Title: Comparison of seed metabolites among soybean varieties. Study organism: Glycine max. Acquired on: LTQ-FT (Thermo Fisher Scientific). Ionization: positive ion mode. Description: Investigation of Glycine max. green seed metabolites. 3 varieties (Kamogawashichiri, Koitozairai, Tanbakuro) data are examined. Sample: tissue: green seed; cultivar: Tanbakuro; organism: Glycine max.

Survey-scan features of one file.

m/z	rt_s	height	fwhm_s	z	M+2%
934.637	2781	1.3e3	31	-	-
591.474	2781	1.3e3	29	-	-
591.498	2784	4.6e3	61	1	-
381.036	2784	2.8e3	90	-	-
1104.706	2784	2.1e3	47	-	-
1133.659	2784	1.4e3	110	-	-
932.514	2784	8.3e2	37	-	-
1123.784	2787	1.5e3	37	-	-
778.478	2787	1.4e3	87	-	-
755.559	2787	1.4e3	26	-	-
1102.830	2787	1.2e3	45	-	-
304.634	2787	1.2e3	77	-	-
376.015	2787	1.2e3	34	-	-
1119.555	2787	1.1e3	103	-	-
1091.828	2787	1.0e3	21	-	-
810.350	2787	9.5e2	29	-	-
540.961	2787	7.1e2	27	-	-
609.269	2789	1.2e3	24	-	-
389.260	2789	1.2e3	71	-	-
309.998	2789	1.1e3	39	-	-
591.516	2789	9.3e2	29	-	-
379.038	2792	4.3e3	122	-	-
1132.791	2792	2.3e3	177	-	-
377.043	2792	2.1e3	11	-	-
551.853	2792	1.4e3	84	-	-
379.031	2792	1.2e3	45	-	-
551.336	2792	1.0e3	34	-	-
781.558	2795	1.9e3	40	-	-
1119.631	2795	1.2e3	40	-	-
609.307	2797	1.9e3	130	-	-
779.460	2797	1.1e3	37	-	-
779.588	2797	1.0e3	63	-	-
117.589	2797	9.8e2	40	-	-
778.564	2800	2.7e3	156	-	-
380.023	2800	1.8e3	63	-	-
1124.740	2800	1.6e3	82	-	-
376.009	2800	9.5e2	108	-	-
378.005	2800	8.5e2	55	-	-
780.495	2800	8.3e2	24	-	-
378.015	2802	2.4e3	27	-	-
810.393	2802	1.0e3	100	-	-
1133.618	2802	8.7e2	40	-	-
864.258	2805	2.8e3	13	-	-
1101.640	2805	1.6e3	21	-	-
934.634	2805	1.0e3	30	-	-
1104.725	2805	9.0e2	27	-	-
506.254	2808	2.5e3	11	-	-
712.573	2808	8.8e2	30	-	-
1133.709	2811	2.2e3	127	-	-
1463.019	2811	1.3e3	19	-	-
741.489	2811	1.0e3	21	-	-
189.015	2813	7.7e2	14	-	-
1120.696	2816	1.8e3	27	-	-
1103.622	2816	7.7e2	27	-	-
740.446	2816	7.6e2	14	-	-
541.281	2819	1.8e3	24	-	-
1121.731	2819	1.7e3	87	-	-
712.500	2819	1.7e3	51	-	-
1133.568	2819	9.9e2	27	-	-
711.481	2819	8.8e2	22	-	-
779.517	2819	8.6e2	24	-	-
1494.561	2821	1.8e3	38	-	-
811.920	2821	1.5e3	53	-	-
309.998	2821	1.2e3	32	-	-
551.853	2821	1.0e3	16	-	-
610.259	2821	7.6e2	32	-	-
1121.643	2821	7.6e2	16	-	-
617.515	2824	3.0e3	55	-	-
376.019	2824	2.7e3	11	-	-
740.545	2824	1.8e3	40	-	-
712.559	2824	1.3e3	35	-	-
1118.858	2824	1.2e3	42	-	-
377.044	2824	9.9e2	29	-	-
380.047	2824	7.7e2	13	-	-
1102.639	2827	1.3e3	40	-	-
779.481	2827	9.7e2	64	-	-
959.651	2829	2.2e3	27	-	-
810.961	2829	1.2e3	48	-	-
1132.882	2829	1.1e3	56	-	-
1134.797	2829	7.8e2	21	-	-
885.553	2832	1.0e3	16	-	-
1132.610	2832	9.3e2	16	-	-
381.036	2835	2.0e3	27	-	-
1147.756	2835	1.4e3	13	-	-
1132.582	2835	8.9e2	34	-	-
391.289	2838	3.7e3	8	-	-
540.947	2838	2.4e3	43	-	-
1120.755	2838	1.5e3	27	-	-
1141.750	2838	1.3e3	36	-	-
609.295	2840	2.6e3	73	-	-
1123.592	2840	2.2e3	74	-	-
1141.707	2840	9.1e2	34	-	-
188.013	2840	7.9e2	42	-	-
1139.480	2840	7.5e2	23	-	-
958.647	2843	3.6e3	58	-	-
376.019	2843	2.6e3	21	-	-
599.410	2843	1.8e3	34	-	-
573.488	2843	1.5e3	62	-	-
810.943	2843	1.2e3	40	-	-
379.032	2843	9.2e2	18	-	-
1140.528	2843	9.2e2	26	-	-
1124.820	2843	8.1e2	26	-	-
778.515	2846	1.5e3	67	-	-
872.607	2846	1.3e3	102	-	-
1118.577	2846	9.8e2	34	-	-
550.830	2846	9.8e2	23	-	-
391.262	2848	1.5e3	21	-	-
710.485	2848	1.5e3	13	-	-
1134.712	2848	1.0e3	37	-	-
716.568	2851	1.8e3	26	-	-
1123.785	2851	1.0e3	43	-	-
685.448	2851	9.1e2	76	-	-
786.601	2851	7.9e2	21	-	-
1118.629	2853	1.8e3	89	-	-
1101.639	2853	1.6e3	21	-	-
779.460	2853	8.0e2	41	-	-
1118.551	2856	9.9e2	36	-	-
741.451	2856	8.1e2	20	-	-
391.274	2858	3.7e3	41	-	-
378.016	2858	3.0e3	99	-	-
391.269	2858	2.0e3	30	-	-
195.640	2858	1.6e3	30	-	-
117.589	2858	1.2e3	70	-	-
1125.600	2858	9.9e2	15	-	-
872.631	2858	8.8e2	38	-	-
685.515	2858	7.0e2	34	-	-
391.291	2861	2.9e3	41	1	-
188.018	2861	1.1e3	46	-	-
1125.514	2861	9.3e2	22	-	-
810.893	2861	8.8e2	25	-	-
378.039	2863	4.5e3	35	-	-
195.641	2863	1.3e3	33	-	-
392.293	2863	1.2e3	20	-	-
379.039	2866	4.7e3	180	-	-
236.184	2866	3.3e3	23	-	-
540.612	2866	3.3e3	98	-	-
391.277	2866	2.8e3	38	1	-
999.561	2866	1.9e3	30	-	-
625.458	2866	1.7e3	57	-	-
1126.687	2866	1.6e3	67	-	-
391.269	2866	1.6e3	26	-	-
304.634	2866	1.3e3	83	-	-
391.301	2866	1.2e3	46	-	-
1141.618	2866	1.1e3	62	-	-
1119.556	2866	1.1e3	23	-	-
378.051	2866	9.3e2	30	-	-
378.010	2866	8.8e2	46	-	-
391.263	2868	2.2e3	25	1	-
871.552	2868	2.0e3	116	-	-
811.920	2868	1.8e3	49	-	-
609.269	2868	1.5e3	60	-	-
195.643	2868	1.4e3	20	-	-
609.243	2868	1.1e3	65	-	-
779.519	2868	1.1e3	35	-	-
625.290	2868	8.5e2	15	-	-
740.544	2871	2.6e3	118	1	-
741.567	2871	1.7e3	57	-	-
512.416	2871	1.7e3	15	-	-
380.023	2871	1.5e3	55	-	-
1118.599	2871	1.4e3	26	-	-
786.601	2871	1.2e3	31	-	-
377.041	2876	2.8e3	81	-	-
376.019	2876	2.6e3	41	-	-
1133.710	2876	1.9e3	41	-	-
308.001	2876	1.7e3	38	-	-
783.574	2876	1.3e3	89	-	-
189.015	2876	1.0e3	28	-	-
810.461	2876	8.5e2	33	-	-
1123.591	2878	1.7e3	38	-	-
1120.694	2878	1.4e3	58	-	-
304.640	2878	1.3e3	91	-	-
732.565	2878	1.2e3	16	-	-
698.557	2881	1.6e3	29	-	-
741.501	2881	1.4e3	31	-	-
610.260	2884	9.2e2	51	-	-
378.051	2886	1.0e3	16	-	-
610.234	2886	7.0e2	21	-	-
1102.835	2889	9.6e2	26	-	-
885.555	2889	9.1e2	29	-	-
1124.827	2889	8.8e2	24	-	-
1118.552	2889	8.4e2	29	-	-
1118.779	2891	3.2e3	113	-	-
381.036	2891	2.7e3	73	-	-
741.472	2891	1.4e3	37	-	-
872.527	2891	1.1e3	62	-	-
1140.787	2891	9.6e2	41	-	-
717.472	2891	7.4e2	24	-	-
1140.618	2894	2.8e3	179	-	-
741.489	2894	1.8e3	91	-	-
740.448	2894	1.7e3	65	-	-
871.499	2894	1.0e3	63	-	-
709.500	2894	8.3e2	21	-	-
1120.755	2897	1.5e3	42	-	-
188.017	2897	1.5e3	91	-	-
1102.641	2897	1.3e3	47	-	-
379.028	2897	1.1e3	57	-	-
871.474	2897	9.6e2	11	-	-
740.602	2897	7.5e2	16	-	-
740.562	2899	2.3e3	99	-	-
1124.597	2899	1.9e3	58	1	-
740.583	2899	1.3e3	59	-	-
236.179	2899	9.9e2	247	-	-
551.352	2902	1.7e3	29	-	-
740.469	2902	1.6e3	145	-	-
1118.599	2902	1.4e3	78	-	-
1119.834	2902	1.1e3	35	-	-
756.554	2902	1.0e3	37	-	-
810.392	2902	9.6e2	108	-	-
711.459	2905	9.5e2	24	-	-
235.177	2907	2.9e3	82	-	-
1123.737	2907	2.4e3	169	-	-
779.554	2907	1.5e3	16	-	-
693.419	2910	7.8e2	26	-	-
1119.634	2913	1.2e3	50	-	-
569.828	2913	1.0e3	174	-	-
741.453	2913	8.7e2	19	-	-
1139.615	2915	3.6e3	286	-	-
872.528	2915	1.1e3	35	-	-
1141.751	2915	1.0e3	16	-	-
377.032	2915	9.6e2	67	-	-
573.488	2915	9.5e2	32	-	-
376.019	2921	2.3e3	22	-	-
1139.568	2921	2.3e3	221	-	-
1123.590	2921	1.7e3	35	-	-
746.505	2921	8.6e2	46	-	-
1139.699	2923	3.3e3	21	-	-
1123.820	2923	1.3e3	113	-	-
378.005	2923	1.2e3	16	-	-
872.631	2923	1.1e3	43	-	-
304.640	2923	1.1e3	102	-	-
1123.468	2923	8.6e2	40	-	-
1118.644	2926	1.5e3	46	-	-
569.817	2926	1.2e3	27	-	-
1102.835	2926	8.6e2	22	-	-
1123.592	2929	1.8e3	54	-	-
778.564	2929	1.5e3	40	-	-
1141.708	2929	1.4e3	94	-	-
685.447	2929	1.2e3	84	-	-
1139.782	2929	1.0e3	61	-	-
716.575	2929	9.4e2	21	-	-
810.961	2929	7.8e2	40	-	-
607.292	2932	1.7e3	40	-	-
541.281	2932	1.4e3	32	-	-
711.519	2932	8.0e2	30	-	-
1101.640	2934	1.6e3	43	-	-
1124.764	2934	1.5e3	280	-	-
188.018	2934	1.2e3	49	-	-
711.479	2934	9.3e2	119	-	-
380.038	2937	2.3e3	305	-	-
1126.686	2937	1.6e3	84	-	-
702.214	2937	1.6e3	22	-	-
1133.661	2937	1.1e3	46	-	-
717.461	2937	9.7e2	14	-	-
117.589	2937	8.8e2	67	-	-
779.502	2937	7.0e2	32	-	-
716.508	2940	1.6e3	56	-	-
726.473	2940	8.0e2	19	-	-
376.019	2942	2.6e3	24	-	-
304.641	2942	1.2e3	100	-	-
561.820	2942	1.0e3	228	-	-
378.050	2942	9.9e2	14	-	-
712.500	2945	1.7e3	27	-	-
872.555	2945	1.4e3	38	-	-
810.441	2945	1.2e3	40	-	-
778.456	2945	7.1e2	19	-	-
811.919	2948	1.5e3	70	-	-
567.420	2948	1.3e3	38	-	-
378.012	2948	8.1e2	22	-	-
379.045	2948	7.8e2	16	-	-
741.451	2948	7.6e2	16	-	-
1132.877	2950	1.3e3	22	-	-
1139.474	2950	9.7e2	22	-	-
726.525	2950	9.6e2	11	-	-
1125.571	2950	7.8e2	22	-	-
716.508	2953	2.0e3	38	1	-
1118.859	2953	1.8e3	97	1	-
1120.757	2953	1.3e3	19	-	-
1494.557	2956	1.8e3	22	-	-
783.574	2956	1.1e3	38	-	-
1119.648	2956	1.0e3	24	-	-
379.030	2956	9.4e2	65	-	-
1121.731	2959	1.5e3	87	-	-
392.288	2959	1.2e3	62	-	-
280.263	2961	2.3e3	14	-	-
721.444	2961	1.3e3	19	-	-
1139.782	2961	9.6e2	57	-	-
810.325	2961	9.4e2	38	-	-
391.292	2961	7.6e2	19	-	-
1139.699	2964	3.2e3	157	1	-
1133.793	2964	1.6e3	103	1	-
1123.822	2964	1.4e3	30	-	-
1118.552	2964	1.1e3	51	-	-
711.459	2964	9.6e2	35	-	-
1132.613	2967	1.2e3	208	1	-
1141.618	2967	1.2e3	57	-	-
1140.579	2967	1.0e3	40	-	-
611.288	2967	1.0e3	40	-	-
740.498	2969	1.4e3	27	-	-
117.589	2969	1.1e3	40	-	-
469.354	2972	2.4e3	108	-	-
1104.719	2972	1.2e3	16	-	-
1140.486	2972	9.1e2	38	-	-
1133.569	2972	8.2e2	16	-	-
378.038	2975	3.5e3	46	-	-
732.563	2975	1.7e3	30	-	-
810.441	2975	8.6e2	11	-	-
872.523	2975	7.0e2	32	-	-
609.229	2977	8.7e2	84	-	-
1123.595	2980	2.4e3	16	1	35
377.043	2980	1.8e3	46	-	-
1125.713	2980	1.7e3	30	-	-
1119.603	2980	9.9e2	51	-	-
1118.779	2983	2.7e3	78	-	-
378.016	2983	2.3e3	19	-	-
380.022	2983	1.2e3	51	-	-
540.952	2983	1.1e3	19	-	-
559.342	2983	9.7e2	95	-	-
1102.834	2983	9.6e2	22	-	-
1140.528	2983	8.5e2	27	-	-
117.589	2983	7.7e2	38	-	-
236.178	2983	7.4e2	59	-	-
811.419	2985	3.3e3	188	-	-
717.476	2985	8.3e2	35	-	-
235.169	2985	7.3e2	70	-	-
729.526	2988	9.8e2	57	-	-
376.054	2988	9.8e2	76	-	-
1123.432	2988	8.6e2	22	-	-
569.818	2988	8.4e2	16	-	-
871.652	2988	7.5e2	27	-	-
376.019	2991	2.5e3	35	-	-
609.268	2991	1.6e3	70	-	-
687.495	2991	1.4e3	65	-	-
540.947	2996	2.6e3	22	-	-
810.943	2996	1.2e3	125	-	-
885.554	2996	1.0e3	57	-	-
871.497	2996	9.8e2	30	-	-
810.349	2996	9.1e2	22	-	-
811.921	2999	1.2e3	41	-	-
626.280	2999	1.1e3	30	-	-
380.021	2999	1.0e3	19	-	-
711.462	2999	8.9e2	35	-	-
1141.620	3002	1.4e3	14	-	-
710.474	3004	2.1e3	33	1	-
1102.614	3004	1.6e3	105	-	-
855.503	3004	1.2e3	76	-	-
783.577	3004	9.4e2	14	-	-
377.033	3004	7.1e2	19	-	-
1132.655	3007	1.5e3	65	-	-
728.523	3010	2.8e3	154	-	-
378.030	3010	2.2e3	27	-	-
610.259	3010	9.5e2	95	-	-
716.472	3013	1.8e3	162	-	-
1118.646	3013	1.6e3	49	-	-
717.492	3013	1.5e3	127	-	-
721.444	3013	1.2e3	35	-	-
376.008	3013	7.6e2	16	-	-
379.038	3015	3.8e3	46	-	-
1147.758	3015	1.1e3	62	-	-
834.540	3015	1.1e3	87	-	-
810.394	3015	9.2e2	49	-	-
1125.745	3015	8.9e2	24	-	-
188.018	3015	8.2e2	33	-	-
716.510	3018	2.4e3	43	-	-
376.019	3018	2.3e3	30	-	-
810.441	3018	9.2e2	117	-	-
741.547	3018	7.4e2	33	-	-
810.462	3018	7.3e2	27	-	-
376.053	3018	7.3e2	41	-	-
1126.687	3021	1.2e3	78	-	-
778.565	3021	9.7e2	41	-	-
1139.480	3021	7.6e2	68	-	-
236.184	3023	3.1e3	57	-	-
716.542	3023	2.7e3	87	-	-
551.352	3023	1.8e3	68	2	-
1133.835	3023	1.6e3	92	-	-
1118.579	3023	8.9e2	35	-	-
1123.787	3023	8.8e2	16	-	-
726.508	3026	3.6e3	211	1	-
716.559	3026	1.9e3	132	1	-
378.006	3026	9.1e2	70	-	-
726.544	3029	7.3e2	30	-	-
726.474	3029	7.1e2	57	-	-
779.568	3029	7.0e2	24	-	-
710.485	3031	3.3e3	216	-	-
1124.713	3031	2.9e3	84	-	-
381.036	3031	1.9e3	24	-	-
717.546	3031	1.7e3	92	-	-
1134.708	3031	1.1e3	16	-	-
685.449	3031	8.5e2	43	-	-
872.472	3031	8.3e2	27	-	-
716.489	3034	3.0e3	170	-	-
810.961	3034	1.1e3	51	-	-
810.875	3034	1.0e3	125	-	-
716.578	3037	8.8e2	130	-	-
625.297	3037	7.2e2	24	-	-
1132.578	3037	7.1e2	14	-	-
796.594	3040	2.0e3	32	-	-
378.030	3040	1.8e3	19	-	-
378.057	3040	7.5e2	35	-	-
377.041	3042	2.7e3	60	-	-
